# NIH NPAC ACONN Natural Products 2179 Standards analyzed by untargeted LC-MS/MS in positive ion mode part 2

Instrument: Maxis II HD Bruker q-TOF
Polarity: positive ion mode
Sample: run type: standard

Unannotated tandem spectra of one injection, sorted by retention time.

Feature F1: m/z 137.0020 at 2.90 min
high [above 30% of base peak] at m/z 77.987 86.992 95.008 96.000 104.015.
mid [10-30%] at m/z 86.003 116.008.
low [below 10%] at m/z 71.008 76.997 77.963 83.014 87.053 87.930 91.992 99.005 105.007 118.996 125.008.

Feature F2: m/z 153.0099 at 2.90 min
high [above 30% of base peak] at m/z 79.021 97.008.
mid [10-30%] at m/z 74.931 78.997 90.979 101.012 104.994 118.022 123.006 140.987 141.017.
low [below 10%] at m/z 80.022 99.013 105.998 108.989 124.999 139.001 141.985.

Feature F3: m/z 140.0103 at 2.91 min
high [above 30% of base peak] at m/z 80.992 97.009 99.003 124.965.
mid [10-30%] at m/z 79.000 79.986 88.003 88.992 89.992 96.988 98.005 108.992 110.010 119.014 122.988.
low [below 10%] at m/z 78.011 90.987 124.986.

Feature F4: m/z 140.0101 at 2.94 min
high [above 30% of base peak] at m/z 97.007 99.002.
mid [10-30%] at m/z 78.959 78.996 80.992 88.988 93.981 122.970 124.963 125.958 126.981 131.992.
low [below 10%] at m/z 109.978 115.018 117.010 119.016 125.000 127.990.

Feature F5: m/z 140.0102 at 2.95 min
high [above 30% of base peak] at m/z 97.007 99.005 110.011.
mid [10-30%] at m/z 78.994 88.991 96.968 100.992 106.954 115.009 119.012 125.000 125.957.
low [below 10%] at m/z 111.005 112.979 122.984 124.966 134.957.

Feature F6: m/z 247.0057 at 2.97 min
high [above 30% of base peak] at m/z 159.007 168.991 186.929 187.003.
mid [10-30%] at m/z 90.904 125.001 140.997 143.011 143.983 153.894 168.919 171.904.
low [below 10%] at m/z 108.912 125.972 135.929 172.838 172.905 189.914.

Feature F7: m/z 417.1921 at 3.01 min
high [above 30% of base peak] at m/z 259.135 331.119.
mid [10-30%] at m/z 332.122 417.194.
low [below 10%] at m/z 145.066 159.081 187.076 201.091 202.096 215.109 216.116 229.089 230.091 243.103 260.137 271.097 287.127 301.078.

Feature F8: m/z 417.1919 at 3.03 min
high [above 30% of base peak] at m/z 259.134 331.119.
mid [10-30%] at m/z 332.122 417.198.
low [below 10%] at m/z 158.071 159.081 173.100 201.094 202.096 215.107 216.116 217.084 244.113 259.100 272.099 291.090 303.121 399.179.

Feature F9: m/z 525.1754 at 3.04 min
high [above 30% of base peak] at m/z 95.049 205.084 261.078 507.172.
mid [10-30%] at m/z 107.048 141.070 144.080 191.070 213.088 215.069 219.107 232.109 233.082 259.097 301.074 379.119 397.139 525.174.

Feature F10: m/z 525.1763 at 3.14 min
high [above 30% of base peak] at m/z 95.048 165.054 191.068 205.088 217.056 233.093 249.113 259.095 261.074 507.171.
mid [10-30%] at m/z 135.067 181.051 207.088 245.064 249.035 287.095 329.137 507.244.

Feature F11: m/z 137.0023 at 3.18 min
high [above 30% of base peak] at m/z 77.987 86.993 95.009 95.999.
mid [10-30%] at m/z 86.002 87.996 104.013 107.992 116.005 125.010.
low [below 10%] at m/z 77.000 77.942 78.981 80.010 86.109 96.998 105.005 107.001.

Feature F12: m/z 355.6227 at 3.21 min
high [above 30% of base peak] at m/z 79.021 81.018 83.085 121.014 175.148 271.038 288.043 309.066 316.059 320.046 321.053 322.062 332.082.
mid [10-30%] at m/z 79.048 99.976 200.033 264.102 339.065.

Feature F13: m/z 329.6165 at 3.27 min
high [above 30% of base peak] at m/z 134.980 152.990 175.148 196.023 215.024 252.020 270.027 271.035 300.119 308.043 310.057.
mid [10-30%] at m/z 79.022 95.086 190.173 253.026 272.045 282.030 313.034.

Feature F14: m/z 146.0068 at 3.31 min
high [above 30% of base peak] at m/z 70.958 72.937 76.999 85.995 87.888 90.948 96.003 108.959 109.984 116.911 125.015 133.948 134.921 136.154 136.915 138.911.

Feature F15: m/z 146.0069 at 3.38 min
high [above 30% of base peak] at m/z 72.936 86.995 95.010 95.998 104.015 134.918.
mid [10-30%] at m/z 87.910 90.946 100.945 108.965 113.955 116.008 116.059 116.909 118.906 131.928 132.998 136.909.

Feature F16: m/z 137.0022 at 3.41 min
high [above 30% of base peak] at m/z 86.003 86.992 95.009 95.998 104.014.
mid [10-30%] at m/z 77.988 116.006 125.011.
low [below 10%] at m/z 77.001 86.957 87.995 88.989 99.007 100.975 101.999 104.040 107.989 120.962.

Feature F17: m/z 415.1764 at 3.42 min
high [above 30% of base peak] at m/z 341.102.
mid [10-30%] at m/z 269.117 342.102 415.176.
low [below 10%] at m/z 119.085 165.070 183.082 197.093 212.084 225.089 227.070 254.095 267.103 269.079 270.086 270.118 271.092 299.091.

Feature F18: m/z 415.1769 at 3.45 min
high [above 30% of base peak] at m/z 269.118 341.102.
mid [10-30%] at m/z 342.107 415.178.
low [below 10%] at m/z 166.079 183.079 211.078 212.084 225.092 226.092 227.069 254.095 269.080 270.092 270.120 271.097 281.079 313.105.

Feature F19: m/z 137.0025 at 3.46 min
high [above 30% of base peak] at m/z 86.992 95.010 95.999 104.016.
mid [10-30%] at m/z 77.000 77.987 86.003 107.990 116.007.
low [below 10%] at m/z 74.979 77.945 86.942 91.129 97.001 107.002 109.988 118.947 125.014.

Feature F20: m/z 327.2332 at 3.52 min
high [above 30% of base peak] at m/z 95.084 105.069 119.084 135.046 149.099 195.118 291.214 309.238 327.231.
mid [10-30%] at m/z 81.067 91.057 109.103 128.060 169.104 173.902 179.088 185.098 229.193.

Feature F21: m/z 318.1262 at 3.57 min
high [above 30% of base peak] at m/z 84.959 134.978 152.990.
mid [10-30%] at m/z 95.049 102.969 119.087 133.104 162.973 171.000 180.986 198.992 211.029 221.012 240.116 249.115 257.020 261.081 307.052.

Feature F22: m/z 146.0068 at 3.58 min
high [above 30% of base peak] at m/z 76.998 86.993 95.008 104.013.
mid [10-30%] at m/z 72.938 74.935 86.004 88.973 90.948 95.997 97.995 105.926 108.010 108.960 116.006 121.937 130.040 134.917.

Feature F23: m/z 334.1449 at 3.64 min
high [above 30% of base peak] at m/z 248.072 291.092 292.098 306.149 334.145.
mid [10-30%] at m/z 193.089 221.084 249.076 251.096 259.065 260.070 264.102 276.105 290.084 304.097 305.104 319.121.
low [below 10%] at m/z 318.115.

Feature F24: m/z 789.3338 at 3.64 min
high [above 30% of base peak] at m/z 388.153 406.164.
mid [10-30%] at m/z 310.109 314.081 366.170 407.167.
low [below 10%] at m/z 302.080 334.142 357.134 358.139 367.170 373.129 389.156 408.169.

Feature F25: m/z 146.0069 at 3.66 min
high [above 30% of base peak] at m/z 71.928 72.938 86.994 87.998 90.949 95.997 104.015 116.976 134.922.
mid [10-30%] at m/z 90.927 94.995 120.923.

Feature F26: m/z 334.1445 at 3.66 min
high [above 30% of base peak] at m/z 248.070 292.098 306.152 334.145.
mid [10-30%] at m/z 184.041 193.088 221.076 236.110 249.073 259.061 260.069 264.104 276.104 290.082 291.093 301.110 304.097 319.122.

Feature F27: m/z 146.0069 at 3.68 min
high [above 30% of base peak] at m/z 86.002 95.009 95.998 104.015.
mid [10-30%] at m/z 70.954 72.938 76.986 86.996 89.966 90.945 97.999 116.978.
low [below 10%] at m/z 85.942 94.919 95.059 108.959 118.924 134.925.

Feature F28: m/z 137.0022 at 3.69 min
high [above 30% of base peak] at m/z 86.993 95.008 95.999 104.013 116.007.
mid [10-30%] at m/z 77.987 92.992 118.947 125.011.
low [below 10%] at m/z 76.997 86.002 94.895 97.008 105.003 109.984 113.018.

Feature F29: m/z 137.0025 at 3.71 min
high [above 30% of base peak] at m/z 86.993 95.009 95.998 104.012.
mid [10-30%] at m/z 76.997 77.987 86.002 102.949 105.006.
low [below 10%] at m/z 78.084 84.871 87.928 87.950 107.000 107.998 116.981 118.947 125.010.

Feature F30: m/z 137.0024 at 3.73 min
high [above 30% of base peak] at m/z 86.004 86.991 95.009 95.998 104.015.
mid [10-30%] at m/z 77.990.
low [below 10%] at m/z 70.980 77.000 79.888 80.007 87.063 87.991 96.995 100.004 108.996 116.002 116.994 125.011.

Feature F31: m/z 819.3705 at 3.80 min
high [above 30% of base peak] at m/z 405.169 437.195.
mid [10-30%] at m/z 406.172 438.200.
low [below 10%] at m/z 405.097 407.172 419.187.

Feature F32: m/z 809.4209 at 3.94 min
high [above 30% of base peak] at m/z 427.247.
mid [10-30%] at m/z 325.177 428.250.
low [below 10%] at m/z 326.182.

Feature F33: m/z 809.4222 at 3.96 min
high [above 30% of base peak] at m/z 427.247.
mid [10-30%] at m/z 311.200 325.178 428.250.
low [below 10%] at m/z 312.204 326.180 330.172 357.205 379.191 383.184 405.167 414.199 427.167 451.214 452.214 453.216 454.236.

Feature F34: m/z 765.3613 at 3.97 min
high [above 30% of base peak] at m/z 383.187.
mid [10-30%] at m/z 311.203 384.192.
low [below 10%] at m/z 255.170 277.137 312.205 341.169 354.146 382.195 385.190 451.208.

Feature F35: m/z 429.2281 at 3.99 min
high [above 30% of base peak] at m/z 369.207.
mid [10-30%] at m/z 225.127 337.179 370.209.
low [below 10%] at m/z 145.065 158.071 159.079 197.097 197.136 207.117 210.103 239.103 254.168 267.172 309.186 310.191 323.161 397.200.

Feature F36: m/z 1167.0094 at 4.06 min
high [above 30% of base peak] at m/z 311.203 383.188 384.192 411.166 593.254 593.752 594.256.
mid [10-30%] at m/z 339.194 367.155 385.180 389.170 402.165 411.666 413.165 457.157 475.169 594.756 821.325.

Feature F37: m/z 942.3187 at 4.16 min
high [above 30% of base peak] at m/z 463.153.
mid [10-30%] at m/z 464.153 465.157.
low [below 10%] at m/z 123.116 133.104 151.082 151.111 201.018 237.032 291.129 293.098 341.041 379.053 451.206 479.114 481.182 502.213 533.164.

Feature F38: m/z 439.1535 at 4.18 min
high [above 30% of base peak] at m/z 123.115 151.043 179.033 183.081 197.001 229.086 231.070 243.006 283.140 311.123 343.158.
mid [10-30%] at m/z 81.072 109.101 141.070 151.113 227.070 229.048 281.058.

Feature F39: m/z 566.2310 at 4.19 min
high [above 30% of base peak] at m/z 416.200.
mid [10-30%] at m/z 105.033 232.053 302.131 417.202 418.199 566.236.
low [below 10%] at m/z 231.041 233.059 244.055 245.062 246.060 258.068 272.088 303.136 304.129 444.196 445.203.

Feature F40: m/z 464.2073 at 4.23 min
high [above 30% of base peak] at m/z 105.034 464.208.
mid [10-30%] at m/z 298.103 316.155.
low [below 10%] at m/z 123.114 198.129 211.077 212.070 214.085 233.030 257.146 282.161 283.145 299.162 300.160 337.167 342.170 419.142.

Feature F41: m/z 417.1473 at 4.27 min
high [above 30% of base peak] at m/z 417.149.
mid [10-30%] at m/z 345.165 373.085.
low [below 10%] at m/z 121.102 207.115 210.105 219.080 223.074 223.115 224.115 225.127 231.030 238.097 249.083 295.131 309.184 311.168 374.093.

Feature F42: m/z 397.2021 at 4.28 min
high [above 30% of base peak] at m/z 323.165 397.203.
mid [10-30%] at m/z 279.098 309.186.
low [below 10%] at m/z 119.084 159.081 174.072 209.097 223.116 265.123 267.100 275.105 280.161 294.122 295.166 347.163 354.182 365.178.

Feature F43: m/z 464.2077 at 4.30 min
high [above 30% of base peak] at m/z 105.034 464.208.
mid [10-30%] at m/z 432.184.
low [below 10%] at m/z 95.049 226.085 230.084 242.160 271.086 271.155 283.160 298.106 300.160 316.155 328.152 342.171 343.170 386.235 404.177.

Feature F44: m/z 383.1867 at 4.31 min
high [above 30% of base peak] at m/z 351.160 383.187.
mid [10-30%] at m/z 311.203 352.169.
low [below 10%] at m/z 157.064 161.064 183.082 197.092 205.095 209.098 223.112 268.152 276.112 296.175 311.162 323.163 339.136 353.156.

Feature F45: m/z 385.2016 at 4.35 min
high [above 30% of base peak] at m/z 353.175 354.180.
mid [10-30%] at m/z 239.071.
low [below 10%] at m/z 141.083 155.086 183.079 210.107 221.100 224.118 225.125 239.108 239.143 250.139 251.067 281.086 312.204 327.155 328.163.

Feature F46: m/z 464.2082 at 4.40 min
high [above 30% of base peak] at m/z 105.034 464.208.
mid [10-30%] at m/z 229.073 298.160 300.162 342.137.
low [below 10%] at m/z 143.084 145.109 182.109 205.082 209.058 240.075 241.088 271.165 283.151 297.921 386.226 404.182.

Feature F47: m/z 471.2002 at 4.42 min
high [above 30% of base peak] at m/z 471.201.
mid [10-30%] at m/z 397.163 439.174.
low [below 10%] at m/z 81.070 121.100 123.118 151.114 170.073 225.091 233.081 365.133 389.197 398.165 409.162 411.177 440.174 441.187 457.185.

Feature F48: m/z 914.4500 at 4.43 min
high [above 30% of base peak] at m/z 343.155 417.192.
mid [10-30%] at m/z 344.157 418.196.
low [below 10%] at m/z 221.044 227.070 227.145 255.139 273.152 283.134 301.143 303.160 329.177 419.200.

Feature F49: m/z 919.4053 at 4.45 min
high [above 30% of base peak] at m/z 471.202.
mid [10-30%] at m/z 472.204.
low [below 10%] at m/z 383.150 389.194 397.159 398.165 439.177 440.174 473.208 677.979 789.990.

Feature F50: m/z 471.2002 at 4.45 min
high [above 30% of base peak] at m/z 471.199.
mid [10-30%] at m/z 397.165 439.180.
low [below 10%] at m/z 81.069 123.110 195.069 213.092 222.106 238.103 241.085 276.052 287.031 287.162 291.059 329.181 365.132 380.178 440.173.

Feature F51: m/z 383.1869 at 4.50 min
high [above 30% of base peak] at m/z 383.187.
mid [10-30%] at m/z 311.201.
low [below 10%] at m/z 117.070 145.063 181.098 195.115 223.111 225.133 239.143 242.130 255.140 257.155 267.141 269.152 296.174 312.210 339.128 355.189.

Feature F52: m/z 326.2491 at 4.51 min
high [above 30% of base peak] at m/z 107.074 326.249.
mid [10-30%] at m/z 136.075.
low [below 10%] at m/z 92.050 95.085 106.065 108.079 109.101 121.100 122.059 123.117 135.068 137.081 155.898 158.094 188.931 202.123 294.221.

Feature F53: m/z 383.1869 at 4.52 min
high [above 30% of base peak] at m/z 383.186.
mid [10-30%] at m/z 226.098 267.140 311.201 339.119.
low [below 10%] at m/z 105.068 170.962 195.115 197.093 207.114 209.106 210.095 224.118 311.167 313.171 337.184 339.091 341.181.

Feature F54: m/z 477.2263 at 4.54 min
high [above 30% of base peak] at m/z 376.165 420.155 477.228.
low [below 10%] at m/z 201.106 305.153 306.159 320.140 333.149 347.127 348.170 359.160 361.128 376.101 377.169 420.081 421.158 433.237 434.242.

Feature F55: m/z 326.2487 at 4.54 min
high [above 30% of base peak] at m/z 107.074 326.249.
mid [10-30%] at m/z 108.079 135.069 136.076 137.931 176.108.
low [below 10%] at m/z 109.085 109.103 122.106 128.933 135.111 159.101 175.085 186.937 190.916 246.913 294.223.

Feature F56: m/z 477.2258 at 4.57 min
high [above 30% of base peak] at m/z 376.164 420.156 477.226.
mid [10-30%] at m/z 333.145 377.172 433.251.
low [below 10%] at m/z 123.115 154.048 164.985 172.958 202.899 255.055 264.270 336.124 347.138 369.709 421.119 421.154.

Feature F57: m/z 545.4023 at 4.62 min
high [above 30% of base peak] at m/z 545.405.
low [below 10%] at m/z 83.012 89.059 95.085 119.086 129.053 171.121 266.131 317.201 349.193 366.193 374.201 393.056 409.114 475.136 482.714 528.480 529.477.

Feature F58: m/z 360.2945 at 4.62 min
high [above 30% of base peak] at m/z 79.020 282.281.
mid [10-30%] at m/z 247.241 300.884.
low [below 10%] at m/z 83.085 97.101 100.076 114.089 121.100 153.965 154.947 157.947 195.178 205.200 246.869 265.256 270.884 272.884.

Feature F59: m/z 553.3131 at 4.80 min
high [above 30% of base peak] at m/z 251.048 307.109 363.173 419.236 475.299.
mid [10-30%] at m/z 252.051 364.176.
low [below 10%] at m/z 79.020 91.055 147.118 225.041 297.082 299.060 300.060 308.114 355.075 420.238 476.300.

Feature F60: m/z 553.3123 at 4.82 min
high [above 30% of base peak] at m/z 251.047 307.110 363.172 419.235.
mid [10-30%] at m/z 225.044 364.177 420.237 475.299.
low [below 10%] at m/z 147.117 175.011 223.067 252.046 285.005 299.062 308.114 325.118 355.066 356.071.
